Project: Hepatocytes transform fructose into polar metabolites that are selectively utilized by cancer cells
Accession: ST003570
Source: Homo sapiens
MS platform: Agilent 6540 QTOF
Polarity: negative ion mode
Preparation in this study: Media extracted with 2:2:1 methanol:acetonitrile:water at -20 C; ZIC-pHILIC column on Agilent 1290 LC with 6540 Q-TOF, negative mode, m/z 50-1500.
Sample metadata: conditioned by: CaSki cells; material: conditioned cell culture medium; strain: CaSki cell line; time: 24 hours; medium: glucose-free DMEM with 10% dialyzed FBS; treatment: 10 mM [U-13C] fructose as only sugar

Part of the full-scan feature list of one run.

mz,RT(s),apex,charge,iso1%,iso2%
665.784,13,3.0e3,-,-,-
123.059,40,2.0e3,-,-,-
287.147,61,2.7e3,-,-,-
272.125,61,2.5e3,-,-,-
273.130,62,2.4e4,2,26,-
274.131,62,4.2e3,-,-,-
259.115,62,2.1e3,-,-,-
669.304,63,3.1e3,1,52,-
481.336,64,5.2e3,1,39,-
664.315,64,3.5e3,-,-,-
337.210,64,2.8e3,-,-,-
636.287,64,2.1e3,-,-,-
862.468,64,2.0e3,1,68,-
298.946,65,7.8e4,1,6,5
265.151,65,4.9e4,1,14,6
885.559,65,6.9e3,1,58,-
888.571,65,2.3e3,1,57,41
692.350,65,2.2e3,-,-,-
907.541,65,1.9e3,-,-,-
281.252,66,5.8e4,1,20,-
327.237,66,1.2e4,1,26,-
303.236,66,1.1e4,1,24,-
329.249,66,3.0e3,-,-,-
255.237,67,3.0e5,1,17,2
253.220,67,2.0e4,1,22,-
279.236,67,1.6e4,1,28,-
447.139,67,7.8e3,1,23,-
482.181,67,5.5e3,-,-,-
267.236,67,4.4e3,1,18,-
269.247,67,4.0e3,-,-,-
301.220,67,3.1e3,-,-,-
305.250,67,2.3e3,-,-,-
227.205,68,1.8e4,1,17,-
377.163,68,5.5e3,-,-,-
239.132,68,5.1e3,-,-,-
277.148,68,5.1e3,1,26,-
241.219,68,4.6e3,-,-,-
483.182,68,2.9e3,-,-,-
271.230,68,2.7e3,-,-,-
297.249,68,2.5e3,-,-,-
293.180,69,1.7e5,1,19,3
283.268,69,1.5e5,1,20,3
60.993,69,1.4e4,-,-,-
311.174,69,7.3e3,1,25,-
325.189,69,7.2e3,1,21,-
199.173,69,7.0e3,1,15,-
61.989,69,6.5e3,-,-,-
309.176,69,5.8e3,-,-,-
339.205,69,5.6e3,1,29,-
347.111,69,4.6e3,-,-,-
209.089,69,3.6e3,-,-,-
655.429,69,2.9e3,-,-,-
915.606,69,2.9e3,1,60,33
320.105,69,2.7e3,2,52,-
229.054,69,2.5e3,-,-,-
1175.785,69,2.4e3,1,65,-
353.054,69,2.0e3,-,-,-
697.298,70,2.9e4,1,46,13
712.301,70,7.4e3,1,38,18
740.333,70,7.4e3,1,44,-
171.141,70,6.8e3,-,-,-
684.270,70,4.0e3,-,-,-
768.366,70,4.0e3,1,57,-
215.042,70,3.8e3,-,-,-
498.175,70,3.6e3,1,42,-
297.156,70,3.2e3,-,-,-
291.000,70,2.0e3,-,-,-
870.595,71,5.7e3,1,63,-
848.611,71,5.3e3,1,56,-
894.597,71,3.1e3,-,-,-
868.580,71,2.7e3,1,86,-
896.609,71,2.5e3,-,-,-
866.566,71,2.4e3,1,70,-
336.331,71,2.1e3,-,-,-
157.126,72,5.4e4,1,10,-
820.579,72,9.6e3,1,56,35
846.598,72,4.1e3,-,-,-
842.565,72,3.3e3,1,62,-
249.978,72,3.2e3,-,-,-
818.565,72,2.7e3,-,-,-
96.975,72,2.5e3,-,-,-
223.069,72,2.4e3,-,-,-
844.582,72,2.4e3,-,-,-
353.234,72,2.2e3,-,-,-
794.565,72,2.2e3,1,62,-
351.221,72,2.1e3,-,-,-
239.068,72,2.0e3,-,-,-
289.105,73,1.7e4,1,20,-
225.084,73,7.4e3,-,-,-
667.196,73,6.8e3,1,36,20
299.263,73,5.3e3,-,-,-
201.025,73,4.4e3,-,-,-
230.996,73,3.0e3,-,-,-
461.042,73,2.7e3,-,-,-
333.095,74,1.3e5,1,19,7
192.052,74,3.4e4,1,13,4
280.268,74,3.0e4,-,-,-
205.162,74,1.7e4,1,18,-
243.995,74,1.1e4,-,-,-
417.078,74,9.0e3,1,23,-
641.217,74,8.4e3,1,41,21
278.253,74,5.1e3,-,-,-
329.239,74,4.7e3,-,-,-
395.068,74,4.0e3,-,-,-
355.071,74,3.2e3,-,-,-
194.994,74,2.7e3,-,-,-
265.113,75,5.8e4,1,16,-
385.172,75,4.4e4,1,25,-
615.237,75,2.2e4,1,36,16
763.569,75,8.5e3,1,50,21
156.069,75,8.3e3,-,-,-
143.110,75,6.7e3,-,-,-
218.983,75,4.2e3,-,-,-
355.171,75,4.0e3,-,-,-
294.980,75,3.7e3,-,-,-
873.671,75,3.1e3,-,-,-
59.014,75,3.1e3,-,-,-
85.030,75,2.8e3,-,-,-
693.300,75,2.6e3,1,51,-
421.155,75,1.9e3,-,-,-
307.116,76,4.0e5,1,18,6
329.098,76,2.6e4,1,19,7
145.052,76,1.4e4,-,-,-
351.038,76,1.1e4,1,22,-
369.090,76,7.4e3,-,-,-
391.093,76,6.4e3,-,-,-
435.061,76,4.5e3,1,25,-
413.080,76,4.3e3,-,-,-
323.114,76,3.6e3,-,-,-
475.057,76,3.4e3,-,-,-
190.053,76,2.8e3,-,-,-
277.022,76,2.7e3,-,-,-
541.027,76,2.6e3,-,-,-
448.172,76,2.3e3,-,-,-
242.178,76,2.0e3,-,-,-
187.009,77,1.2e4,-,-,-
514.289,78,9.3e3,1,34,11
142.053,80,5.6e3,-,-,-
165.045,80,2.5e3,-,-,-
182.048,82,2.3e4,1,10,-
129.058,83,1.5e6,1,6,1
163.042,83,1.1e5,1,11,-
91.056,83,2.1e4,1,8,-
169.050,83,9.5e3,-,-,-
213.041,83,5.5e3,-,-,-
464.308,83,2.4e3,1,39,-
279.085,83,2.1e3,-,-,-
191.131,85,3.0e3,-,-,-
187.100,86,1.3e4,-,-,-
202.112,86,3.7e3,-,-,-
236.095,86,2.7e3,-,-,-
206.085,87,4.5e4,1,15,12
262.582,87,2.0e4,-,-,-
172.994,87,1.1e4,-,-,-
548.151,87,8.9e3,1,35,13
394.980,87,2.4e3,-,-,-
171.014,87,2.3e3,-,-,-
185.084,87,2.1e3,-,-,-
323.111,87,2.1e3,-,-,-
353.053,88,5.5e5,1,20,-
165.058,88,6.4e4,-,-,-
526.170,88,5.9e4,1,34,11
375.035,88,3.8e4,1,23,-
415.027,88,1.8e4,1,22,-
172.100,88,1.2e4,-,-,-
481.000,88,8.5e3,1,31,-
151.042,88,5.6e3,-,-,-
520.992,88,4.5e3,-,-,-
142.016,88,2.7e3,-,-,-
174.105,88,2.5e3,-,-,-
586.966,88,2.2e3,-,-,-
115.041,89,3.3e5,1,6,-
192.069,89,2.6e5,1,12,2
176.040,89,5.7e4,-,-,-
333.095,89,4.6e4,1,20,-
178.053,89,2.7e4,-,-,-
685.207,89,1.5e4,-,-,-
454.116,89,1.3e4,-,-,-
214.052,89,7.1e3,-,-,-
342.101,89,7.0e3,-,-,-
135.047,89,7.0e3,-,-,-
121.031,89,6.2e3,-,-,-
74.025,89,5.2e3,-,-,-
146.029,89,4.8e3,-,-,-
707.187,89,4.1e3,-,-,-
190.057,89,3.6e3,-,-,-
371.061,89,3.0e3,-,-,-
667.194,89,2.8e3,-,-,-
102.064,89,2.6e3,-,-,-
860.273,89,2.1e3,-,-,-
307.116,90,1.8e5,1,19,7
351.105,90,4.0e4,-,-,-
373.088,90,2.6e4,-,-,-
228.130,90,2.4e4,-,-,-
281.111,90,1.5e4,-,-,-
395.069,90,1.2e4,1,23,-
461.039,90,3.4e3,-,-,-
501.032,90,2.9e3,-,-,-
140.979,90,2.1e3,-,-,-
196.941,92,3.0e3,-,-,-
140.982,92,2.3e3,-,-,-
218.106,93,2.0e4,1,11,-
174.959,93,6.2e3,-,-,-
346.875,98,2.3e3,-,-,-
560.879,111,4.7e3,-,-,-
562.873,112,2.5e3,-,-,-
115.003,113,6.3e3,-,-,-
248.028,115,2.0e3,-,-,-
249.978,122,4.0e3,-,-,-
256.238,123,2.3e3,-,-,-
71.012,123,2.2e3,-,-,-
165.058,124,4.8e3,-,-,-
90.020,127,5.7e3,-,-,-
117.031,127,5.7e3,-,-,-
194.991,127,4.1e3,-,-,-
114.021,127,4.0e3,-,-,-
87.010,127,4.0e3,-,-,-
294.984,127,3.8e3,-,-,-
337.909,128,2.7e4,-,-,-
339.907,128,1.2e4,-,-,-
456.840,128,4.3e3,-,-,-
344.983,128,3.7e3,-,-,-
206.085,129,9.2e3,-,-,-
426.842,129,2.5e3,-,-,-
408.859,129,2.2e3,-,-,-
204.984,130,6.9e4,1,8,-
415.028,130,2.7e4,1,23,-
481.000,130,1.9e4,1,25,-
294.907,130,1.4e4,-,-,-
204.916,130,1.2e4,-,-,-
334.900,130,1.1e4,-,-,-
400.871,130,1.0e4,-,-,-
391.008,130,1.0e4,-,-,-
310.881,130,8.3e3,-,-,-
416.846,130,8.1e3,-,-,-
244.911,130,8.0e3,-,-,-
626.961,130,6.4e3,-,-,-
350.874,130,6.3e3,-,-,-
440.866,130,6.2e3,-,-,-
496.974,130,6.1e3,1,27,-
226.967,130,5.2e3,-,-,-
602.953,130,5.1e3,-,-,-
96.972,130,4.2e3,-,-,-
332.932,130,3.5e3,-,-,-
522.812,130,3.4e3,-,-,-
172.100,130,3.3e3,-,-,-
692.931,130,3.2e3,-,-,-
506.837,130,2.9e3,-,-,-
594.961,130,2.6e3,-,-,-
460.934,130,2.3e3,-,-,-
129.020,130,2.2e3,-,-,-
432.823,130,2.1e3,-,-,-
493.918,130,2.0e3,-,-,-
326.855,130,1.9e3,-,-,-
353.053,131,3.0e5,1,21,7
248.976,131,1.8e5,-,-,-
375.035,131,5.0e4,1,25,-
182.990,131,1.3e4,-,-,-
520.993,131,1.2e4,-,-,-
114.937,131,1.2e4,-,-,-
281.112,131,7.3e3,-,-,-
112.987,131,7.2e3,-,-,-
288.967,131,7.2e3,-,-,-
729.093,131,6.4e3,1,47,-
431.002,131,5.8e3,-,-,-
536.968,131,5.8e3,-,-,-
560.984,131,4.6e3,-,-,-
581.025,131,4.2e3,-,-,-
751.077,131,3.8e3,-,-,-
142.017,131,3.0e3,-,-,-
203.871,131,2.7e3,-,-,-
290.991,131,2.7e3,-,-,-
205.870,131,2.4e3,-,-,-
192.069,132,2.4e5,1,11,-
176.041,132,6.6e4,-,-,-
371.064,132,5.3e4,1,23,-
246.011,132,3.0e4,-,-,-
276.053,132,8.0e3,-,-,-
74.025,132,5.0e3,-,-,-
147.067,132,4.9e3,-,-,-
158.084,132,4.2e3,-,-,-
667.195,132,3.2e3,1,33,-
394.980,132,3.0e3,-,-,-
151.000,132,2.9e3,-,-,-
444.977,132,2.1e3,-,-,-
103.041,133,1.5e5,1,6,-
526.170,133,1.3e5,1,31,10
248.027,133,1.1e5,-,-,-
121.040,133,6.4e4,-,-,-
178.053,133,3.6e4,-,-,-
454.116,133,2.2e4,-,-,-
226.554,133,1.4e4,-,-,-
548.152,133,1.2e4,-,-,-
190.054,133,9.7e3,-,-,-
135.046,133,8.5e3,-,-,-
140.982,133,4.8e3,-,-,-
429.633,133,4.8e3,-,-,-
214.055,133,4.8e3,-,-,-
860.273,133,4.3e3,-,-,-
267.097,133,4.1e3,-,-,-
242.017,133,3.8e3,-,-,-
158.996,133,2.8e3,-,-,-
137.037,133,2.6e3,-,-,-
204.069,134,3.9e4,-,-,-
125.037,134,5.6e3,-,-,-
351.106,135,2.5e4,1,21,-
307.116,135,2.5e4,1,20,-
373.088,135,7.2e3,-,-,-
228.130,135,6.0e3,1,26,-
381.130,135,2.9e3,-,-,-
100.005,136,7.0e3,-,-,-
179.038,137,1.6e5,1,10,2
289.105,137,4.9e4,1,20,6
333.095,137,3.4e4,1,21,8
355.077,137,1.2e4,-,-,-
395.069,137,4.2e3,-,-,-
201.019,137,3.1e3,-,-,-
356.085,137,2.9e3,-,-,-
685.209,137,2.5e3,1,43,-
130.013,137,2.3e3,-,-,-
168.069,138,5.8e4,1,11,-
345.131,138,4.0e4,1,18,-
344.133,138,1.0e4,-,-,-
107.051,138,8.5e3,-,-,-
348.114,138,3.8e3,-,-,-
132.014,141,2.4e3,-,-,-
218.106,144,8.6e4,1,10,2
240.088,144,4.8e3,1,15,-
350.874,144,2.2e3,-,-,-
240.089,145,4.7e3,-,-,-
182.986,149,3.8e3,-,-,-
111.021,154,1.5e4,1,9,9
255.099,154,2.5e3,-,-,-
104.045,154,1.9e3,-,-,-
59.014,156,4.0e3,-,-,-
103.041,157,3.1e4,-,-,-
201.062,158,2.2e3,-,-,-
228.130,159,3.5e4,1,21,-
181.053,159,3.2e4,1,12,4
279.072,159,2.6e3,-,-,-
307.116,160,2.3e5,1,18,6
351.106,160,2.7e4,1,22,8
373.088,160,2.0e4,1,22,9
389.061,160,3.8e3,1,21,23
175.049,160,3.0e3,-,-,-
282.084,160,2.7e3,-,-,-
395.068,161,4.4e3,1,27,-
479.051,161,2.1e3,-,-,-
187.045,169,3.7e4,-,-,-
186.048,169,1.0e4,-,-,-
132.029,169,5.1e3,-,-,-
92.036,170,8.4e5,1,0,1
190.055,170,9.1e4,1,14,-
89.025,170,5.2e4,1,12,-
193.065,170,5.2e4,-,-,-
91.032,170,3.8e4,-,-,-
189.056,170,3.1e4,-,-,-
188.050,170,1.1e4,-,-,-
182.068,170,7.8e3,-,-,-
129.023,170,4.4e3,-,-,-
176.021,170,2.5e3,-,-,-
192.065,171,2.3e4,-,-,-
185.079,171,6.0e3,-,-,-
179.056,171,3.9e3,-,-,-
173.009,171,2.3e3,-,-,-
224.025,171,2.1e3,-,-,-
685.207,173,3.5e3,-,-,-
61.988,174,2.3e4,-,-,-
333.095,174,1.2e4,1,24,10
162.955,174,2.2e3,-,-,-
146.969,175,8.5e3,-,-,-
244.915,175,2.8e3,-,-,-
162.950,175,2.2e3,-,-,-
166.056,176,3.3e3,-,-,-
198.909,182,2.0e3,-,-,-
115.005,185,2.8e3,-,-,-
59.014,186,7.4e3,1,11,-
61.020,186,6.0e3,-,-,-
151.040,186,2.7e3,-,-,-
686.209,192,2.2e3,1,48,19
271.959,193,2.6e3,-,-,-
685.206,196,5.5e3,-,-,-
234.002,196,2.7e3,-,-,-
190.012,197,7.7e3,-,-,-
132.050,198,3.9e3,-,-,-
205.987,198,3.4e3,-,-,-
342.101,198,3.3e3,-,-,-
151.019,198,3.3e3,-,-,-
597.088,198,2.4e3,1,28,27
255.985,198,2.1e3,-,-,-
128.037,199,1.6e6,1,6,2
257.081,199,1.1e5,1,13,5
279.063,199,5.1e4,1,15,5
212.020,199,2.5e4,-,-,-
295.036,199,1.3e4,-,-,-
227.994,199,1.2e4,-,-,-
249.978,199,8.2e3,-,-,-
131.047,199,6.5e3,-,-,-
301.046,199,6.4e3,1,20,8
446.062,199,3.9e3,1,21,-
